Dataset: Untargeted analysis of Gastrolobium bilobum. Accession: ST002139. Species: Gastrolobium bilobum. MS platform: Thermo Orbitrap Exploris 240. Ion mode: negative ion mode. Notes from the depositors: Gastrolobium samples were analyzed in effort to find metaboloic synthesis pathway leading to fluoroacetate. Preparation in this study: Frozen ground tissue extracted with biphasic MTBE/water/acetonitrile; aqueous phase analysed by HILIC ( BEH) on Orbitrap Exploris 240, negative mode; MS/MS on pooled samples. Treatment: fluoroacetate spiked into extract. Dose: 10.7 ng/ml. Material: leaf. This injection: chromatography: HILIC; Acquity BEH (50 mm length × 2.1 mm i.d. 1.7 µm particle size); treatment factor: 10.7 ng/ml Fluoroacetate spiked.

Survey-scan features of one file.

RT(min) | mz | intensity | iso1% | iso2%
1.01 | 182.994 | 7.9e4 | - | -
1.01 | 393.124 | 6.7e4 | - | -
1.01 | 355.024 | 4.8e4 | - | -
1.01 | 242.000 | 7.4e4 | - | -
1.02 | 366.076 | 7.9e4 | - | -
1.02 | 221.019 | 6.5e4 | - | -
1.02 | 313.937 | 6.0e4 | - | -
1.02 | 80.917 | 2.6e5 | - | -
1.02 | 182.983 | 1.0e5 | - | -
1.02 | 280.916 | 9.3e4 | - | -
1.02 | 183.987 | 8.1e4 | - | -
1.02 | 367.088 | 1.2e5 | - | -
1.02 | 382.063 | 1.1e5 | - | -
1.03 | 101.934 | 2.2e5 | - | -
1.03 | 308.984 | 1.9e5 | - | -
1.03 | 308.956 | 1.8e5 | - | -
1.03 | 173.046 | 1.2e5 | - | -
1.03 | 226.761 | 1.1e5 | - | -
1.03 | 392.120 | 4.5e5 | - | -
1.03 | 75.009 | 7.3e4 | - | -
1.03 | 132.992 | 1.4e5 | - | -
1.03 | 402.946 | 1.2e5 | - | -
1.03 | 113.991 | 8.0e4 | - | -
1.04 | 365.072 | 3.8e5 | - | -
1.04 | 447.094 | 1.8e5 | - | -
1.04 | 447.959 | 5.3e5 | - | -
1.04 | 371.065 | 1.0e5 | - | -
1.04 | 166.996 | 4.6e5 | - | -
1.04 | 80.917 | 6.1e5 | - | -
1.04 | 257.987 | 1.0e5 | - | -
1.05 | 272.924 | 3.0e5 | - | -
1.05 | 78.918 | 2.1e5 | - | -
1.05 | 554.996 | 2.1e5 | - | -
1.05 | 365.006 | 1.3e5 | - | -
1.05 | 356.013 | 2.8e5 | - | -
1.05 | 116.929 | 2.6e5 | - | -
1.05 | 197.007 | 1.7e5 | - | -
1.05 | 274.948 | 5.9e5 | - | -
1.05 | 78.919 | 4.8e5 | - | -
1.05 | 309.046 | 4.2e5 | - | -
1.05 | 435.958 | 3.4e5 | - | -
1.05 | 430.987 | 1.9e5 | - | -
1.05 | 324.958 | 1.5e5 | - | -
1.05 | 311.169 | 1.4e5 | - | -
1.05 | 448.961 | 1.2e5 | - | -
1.05 | 331.948 | 5.6e5 | - | -
1.05 | 239.030 | 3.0e5 | - | -
1.05 | 182.970 | 2.7e5 | - | -
1.05 | 418.955 | 2.3e5 | - | -
1.05 | 415.013 | 2.3e5 | - | -
1.05 | 226.761 | 1.9e5 | - | -
1.05 | 235.997 | 1.6e5 | - | -
1.05 | 381.031 | 1.5e5 | - | -
1.05 | 182.994 | 1.3e5 | - | -
1.05 | 234.832 | 1.2e5 | - | -
1.06 | 93.008 | 4.9e5 | - | -
1.06 | 259.007 | 3.2e5 | - | -
1.06 | 189.004 | 1.6e5 | - | -
1.06 | 180.813 | 3.1e5 | - | -
1.06 | 290.954 | 2.3e5 | - | -
1.06 | 238.009 | 2.1e5 | - | -
1.06 | 464.961 | 1.6e5 | - | -
1.06 | 517.211 | 1.4e5 | - | -
1.06 | 120.032 | 1.8e5 | - | -
1.06 | 60.993 | 8.7e4 | - | -
1.06 | 503.196 | 2.7e5 | - | -
1.06 | 425.003 | 2.1e5 | - | -
1.06 | 245.007 | 1.9e5 | - | -
1.06 | 86.033 | 1.5e5 | - | -
1.06 | 63.504 | 1.3e5 | - | -
1.06 | 156.975 | 1.1e5 | - | -
1.07 | 192.023 | 4.2e5 | - | -
1.07 | 73.029 | 3.2e5 | - | -
1.07 | 288.957 | 1.9e5 | - | -
1.07 | 190.036 | 3.3e5 | - | -
1.07 | 357.005 | 2.1e5 | - | -
1.07 | 291.947 | 1.4e5 | - | -
1.07 | 368.044 | 1.4e5 | - | -
1.07 | 220.767 | 4.0e5 | - | -
1.07 | 176.817 | 3.9e5 | - | -
1.07 | 478.108 | 2.8e5 | - | -
1.07 | 256.971 | 3.2e5 | - | -
1.07 | 410.021 | 2.3e5 | - | -
1.08 | 669.131 | 4.2e5 | - | -
1.08 | 337.078 | 2.4e5 | - | -
1.08 | 117.019 | 2.2e5 | - | -
1.08 | 371.065 | 1.5e5 | - | -
1.08 | 369.007 | 1.2e5 | - | -
1.08 | 63.504 | 1.4e5 | - | -
1.08 | 59.013 | 1.3e5 | - | -
1.08 | 233.930 | 9.7e4 | - | -
1.08 | 100.012 | 5.9e5 | - | -
1.08 | 130.023 | 4.4e5 | - | -
1.08 | 83.014 | 3.8e5 | - | -
1.08 | 250.003 | 3.4e5 | - | -
1.08 | 405.006 | 1.7e5 | - | -
1.08 | 126.905 | 1.0e5 | - | -
1.08 | 56.749 | 9.6e4 | - | -
1.08 | 101.024 | 3.4e5 | - | -
1.08 | 221.019 | 1.8e5 | - | -
